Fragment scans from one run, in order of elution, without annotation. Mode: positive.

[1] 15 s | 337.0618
dominant [>50%]: 337.062
major [20-50%]: 204.024
minor [5-20%]: 132.003, 138.053, 146.019, 175.045, 178.009, 203.077, 217.056, 221.087, 233.051, 247.066, 279.056
trace [<5%]: 62.982, 72.081, 77.969, 80.948, 82.945, 134.019, 140.069, 160.034, 162.050, 164.029, 182.042, 189.061, 221.053, 235.067, 261.046

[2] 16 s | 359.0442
dominant [>50%]: 269.048, 359.044
minor [5-20%]: 62.982, 132.003, 199.991, 204.024, 255.033, 257.048, 287.059, 301.038
trace [<5%]: 80.948, 96.922, 112.896, 134.019, 138.053, 146.019, 160.035, 175.045, 178.009, 189.061, 226.007, 243.033, 270.052, 271.064, 283.027, 313.038, 315.053, 341.033

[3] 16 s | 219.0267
dominant [>50%]: 82.945
major [20-50%]: 90.977
minor [5-20%]: 159.051, 177.061
trace [<5%]: 62.982, 80.948, 85.028, 98.975, 134.997, 162.050

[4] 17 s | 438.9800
dominant [>50%]: 403.008
minor [5-20%]: 62.982, 80.948, 199.991, 381.023, 404.011
trace [<5%]: 96.922, 255.033, 323.020

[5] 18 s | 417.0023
dominant [>50%]: 381.026
major [20-50%]: 199.991
minor [5-20%]: 80.948, 255.033, 323.020, 337.038, 359.044, 382.029
trace [<5%]: 62.982, 96.922, 132.004, 269.049

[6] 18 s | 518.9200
dominant [>50%]: 403.008
major [20-50%]: 460.968
minor [5-20%]: 80.948, 96.922
trace [<5%]: 112.896, 404.010

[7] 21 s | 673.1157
dominant [>50%]: 315.080, 337.062
major [20-50%]: 381.025
minor [5-20%]: 199.991, 204.024, 279.056, 338.065
trace [<5%]: 132.003, 316.082, 673.114

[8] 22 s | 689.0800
dominant [>50%]: 315.079
minor [5-20%]: 182.042, 316.084, 353.035, 396.991
trace [<5%]: 257.075

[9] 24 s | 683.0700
dominant [>50%]: 315.080, 390.983
major [20-50%]: 316.084, 408.985
minor [5-20%]: 170.115, 426.991

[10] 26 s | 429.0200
dominant [>50%]: 287.054, 331.045
major [20-50%]: 225.054, 243.065
minor [5-20%]: 199.075, 261.077, 269.044, 305.065
trace [<5%]: 56.965, 217.086, 238.118, 331.084, 332.049

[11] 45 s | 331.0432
dominant [>50%]: 225.055, 243.065, 287.055, 331.047
major [20-50%]: 56.965, 199.075, 269.044, 305.065
minor [5-20%]: 125.107, 142.018, 144.033, 164.023, 182.034, 201.055, 217.086, 231.065, 261.076
trace [<5%]: 72.960, 82.065, 130.017, 160.029, 181.065, 183.044, 200.023, 213.055, 223.039, 251.035, 288.058

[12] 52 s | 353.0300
dominant [>50%]: 353.028
minor [5-20%]: 51.950, 57.009, 96.957, 183.989, 265.046, 287.282, 309.038

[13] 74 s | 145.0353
dominant [>50%]: 122.019
major [20-50%]: 84.960, 118.065
minor [5-20%]: 97.008, 102.971
trace [<5%]: 120.981

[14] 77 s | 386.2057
dominant [>50%]: 140.068
major [20-50%]: 210.052, 269.126
minor [5-20%]: 85.944, 89.123, 97.113, 182.058, 211.055, 272.053, 310.129, 318.813, 368.392

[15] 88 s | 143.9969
dominant [>50%]: 84.960
major [20-50%]: 102.970, 120.024, 122.019
minor [5-20%]: 97.008, 120.981
trace [<5%]: 56.965

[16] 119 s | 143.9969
dominant [>50%]: 84.960
major [20-50%]: 102.970, 120.024, 122.019
minor [5-20%]: 97.008, 120.981
trace [<5%]: 56.965, 78.997

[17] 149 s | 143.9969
dominant [>50%]: 84.960
major [20-50%]: 102.970, 120.024, 122.019
minor [5-20%]: 97.008, 120.981
trace [<5%]: 78.997

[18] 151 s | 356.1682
dominant [>50%]: 356.170
trace [<5%]: 71.026, 86.862, 176.829

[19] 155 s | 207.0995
dominant [>50%]: 84.960, 207.099
major [20-50%]: 143.997
minor [5-20%]: 102.970, 120.980, 125.986, 149.060
trace [<5%]: 59.062, 77.995

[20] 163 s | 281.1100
dominant [>50%]: 60.081, 180.021, 222.032
minor [5-20%]: 181.024
trace [<5%]: 82.945, 152.027, 178.119, 201.878, 205.993

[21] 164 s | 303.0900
dominant [>50%]: 216.019, 244.014
major [20-50%]: 303.087
minor [5-20%]: 112.099, 256.115
trace [<5%]: 141.931, 174.916, 185.226, 243.112

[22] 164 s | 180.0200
dominant [>50%]: 56.965
major [20-50%]: 97.991, 116.002, 134.012
minor [5-20%]: 105.033, 116.972, 152.024, 180.021
trace [<5%]: 113.964, 140.068, 155.975, 156.969

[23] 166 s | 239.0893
dominant [>50%]: 239.089
minor [5-20%]: 120.080, 221.165
trace [<5%]: 122.888, 132.076, 179.072

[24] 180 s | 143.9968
dominant [>50%]: 84.960, 122.019
major [20-50%]: 102.970, 120.024
minor [5-20%]: 56.965, 97.008, 120.981
trace [<5%]: 79.018, 102.013

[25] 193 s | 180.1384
dominant [>50%]: 56.965, 180.138
major [20-50%]: 97.991, 116.002, 134.012
minor [5-20%]: 116.972, 140.068
trace [<5%]: 51.037, 90.947, 119.085, 121.101, 137.829, 139.988, 152.023, 155.975, 175.027

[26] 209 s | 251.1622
dominant [>50%]: 250.181, 251.162
major [20-50%]: 251.184
minor [5-20%]: 251.124

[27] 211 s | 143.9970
dominant [>50%]: 84.960, 122.019
major [20-50%]: 102.970, 120.024
minor [5-20%]: 79.018, 97.008, 120.981
trace [<5%]: 56.965, 60.958, 88.023, 102.013

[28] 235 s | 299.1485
dominant [>50%]: 85.029, 91.914, 99.044
major [20-50%]: 63.049, 116.083

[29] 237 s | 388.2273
dominant [>50%]: 210.185
major [20-50%]: 268.172, 388.227
minor [5-20%]: 97.011, 111.117, 126.075, 211.188, 214.140, 251.148, 354.173
trace [<5%]: 110.105

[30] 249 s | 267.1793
dominant [>50%]: 267.179
major [20-50%]: 207.147
minor [5-20%]: 83.022
trace [<5%]: 52.055, 110.048, 120.060, 155.182, 262.003

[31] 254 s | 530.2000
dominant [>50%]: 443.141
major [20-50%]: 172.943, 190.954, 195.959, 213.970
minor [5-20%]: 75.882, 79.093, 79.925, 91.912, 161.978, 200.068, 345.172, 425.129

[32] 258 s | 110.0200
dominant [>50%]: 87.004
minor [5-20%]: 67.055, 96.009
trace [<5%]: 55.055, 72.937, 77.999, 81.070, 83.060, 86.007, 91.912

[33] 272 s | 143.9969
dominant [>50%]: 84.960, 122.019
major [20-50%]: 79.018, 88.023, 97.007, 102.970, 120.024, 121.966
minor [5-20%]: 56.965, 60.958, 103.021, 120.981
trace [<5%]: 62.929, 78.997, 102.013, 120.966, 128.062

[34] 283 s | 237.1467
dominant [>50%]: 178.123
major [20-50%]: 237.148
minor [5-20%]: 195.137
trace [<5%]: 72.893, 109.065, 135.081, 136.111, 213.970

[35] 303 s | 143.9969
dominant [>50%]: 84.960, 121.966, 122.019
major [20-50%]: 79.018, 88.023, 102.970, 120.024
minor [5-20%]: 56.965, 60.958, 62.929, 97.008, 120.965, 120.981
trace [<5%]: 70.013, 78.997, 103.956, 134.012, 140.030, 140.908, 143.997

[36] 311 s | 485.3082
dominant [>50%]: 485.307
minor [5-20%]: 265.329, 285.160

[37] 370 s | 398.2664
dominant [>50%]: 398.267
major [20-50%]: 379.314
minor [5-20%]: 296.293
trace [<5%]: 75.924, 80.948

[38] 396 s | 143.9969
dominant [>50%]: 79.018, 88.023, 121.966
major [20-50%]: 62.930, 84.960
minor [5-20%]: 56.965, 70.013, 103.956, 120.023, 120.965, 122.019
trace [<5%]: 60.958, 61.928, 80.016, 81.014, 97.008, 97.028, 102.970

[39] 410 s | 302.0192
dominant [>50%]: 112.099
major [20-50%]: 70.066
minor [5-20%]: 71.929, 90.948, 116.951, 130.966, 157.006, 243.007, 302.020
trace [<5%]: 55.935, 72.937, 84.960, 86.018, 99.092, 99.948, 114.851, 114.935, 115.979, 132.946, 142.991, 150.992, 171.992, 174.008, 177.872, 196.860

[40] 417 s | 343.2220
dominant [>50%]: 343.223
major [20-50%]: 112.099, 302.018
minor [5-20%]: 91.911, 106.049, 164.943, 202.186, 202.804, 210.125, 257.934

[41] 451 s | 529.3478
dominant [>50%]: 361.232
major [20-50%]: 529.346
minor [5-20%]: 69.037, 91.912, 292.354, 515.338
trace [<5%]: 64.033

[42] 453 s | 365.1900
dominant [>50%]: 301.146, 319.156
major [20-50%]: 281.119, 299.130
minor [5-20%]: 279.105, 283.135, 297.114, 302.150, 324.161
trace [<5%]: 72.938, 90.947, 91.912, 253.092, 254.021, 320.160, 337.165, 360.066

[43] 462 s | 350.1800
dominant [>50%]: 307.134, 309.151, 327.162
minor [5-20%]: 67.055, 72.937, 225.162, 305.120, 325.147, 345.046, 347.809
trace [<5%]: 95.086

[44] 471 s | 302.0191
dominant [>50%]: 112.099
major [20-50%]: 70.065
minor [5-20%]: 71.929, 72.937, 90.948, 116.951, 302.019
trace [<5%]: 55.935, 58.066, 83.060, 89.940, 97.076, 99.092, 99.948, 101.964, 102.055, 107.950, 108.958, 111.092, 113.963, 117.958, 131.975, 132.946, 156.090, 157.006, 217.026, 243.007, 261.017

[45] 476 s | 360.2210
dominant [>50%]: 319.194, 337.204
minor [5-20%]: 97.875, 223.062, 320.198, 341.211

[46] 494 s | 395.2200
dominant [>50%]: 173.011, 174.990, 189.006, 331.178, 349.189
major [20-50%]: 116.972, 116.985, 131.000, 145.016, 158.995, 170.995, 177.006, 185.010, 187.027, 203.022, 313.167, 330.181
minor [5-20%]: 140.000, 143.000, 157.015, 181.052, 191.021, 195.068, 199.026, 209.083, 213.042, 348.191, 367.199

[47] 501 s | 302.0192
dominant [>50%]: 112.100
major [20-50%]: 70.065
minor [5-20%]: 71.929, 72.937, 90.948, 116.951, 157.006, 302.018
trace [<5%]: 56.050, 58.065, 97.076, 99.092, 99.948, 101.963, 107.950, 108.958, 117.959, 123.945, 125.961, 130.966, 132.946, 159.969, 174.009, 202.001, 232.819, 243.005, 261.016

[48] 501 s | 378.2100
dominant [>50%]: 335.167, 337.182, 355.193
minor [5-20%]: 72.937, 333.152, 338.186, 356.196, 378.208
trace [<5%]: 90.948, 97.066, 137.133, 168.994, 178.977, 255.067, 257.084, 353.181

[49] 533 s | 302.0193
dominant [>50%]: 112.100
major [20-50%]: 70.065, 255.115
minor [5-20%]: 71.088, 72.938, 74.953, 176.224, 177.971, 218.190, 227.120

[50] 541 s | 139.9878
dominant [>50%]: 116.972
minor [5-20%]: 57.935, 72.937, 98.961
trace [<5%]: 74.097, 83.086, 90.948, 113.964, 139.988

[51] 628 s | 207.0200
dominant [>50%]: 115.964
major [20-50%]: 133.975
minor [5-20%]: 116.972, 165.991, 184.001
trace [<5%]: 156.991

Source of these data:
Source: Homo sapiens
Instrument: Q Exactive
Preparation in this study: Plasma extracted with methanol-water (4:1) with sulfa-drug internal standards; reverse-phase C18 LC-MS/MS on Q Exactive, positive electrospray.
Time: Visit1
Clinical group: sleep deprivation
Method: C18 positive mode Q Exactive
Material: blood plasma
Sampling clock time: 23:15
Extract: methanol-water (4:1)
Title: ONR Primary - Human-Plasma
Tags: GNPS, metabolomics, sleep, humans
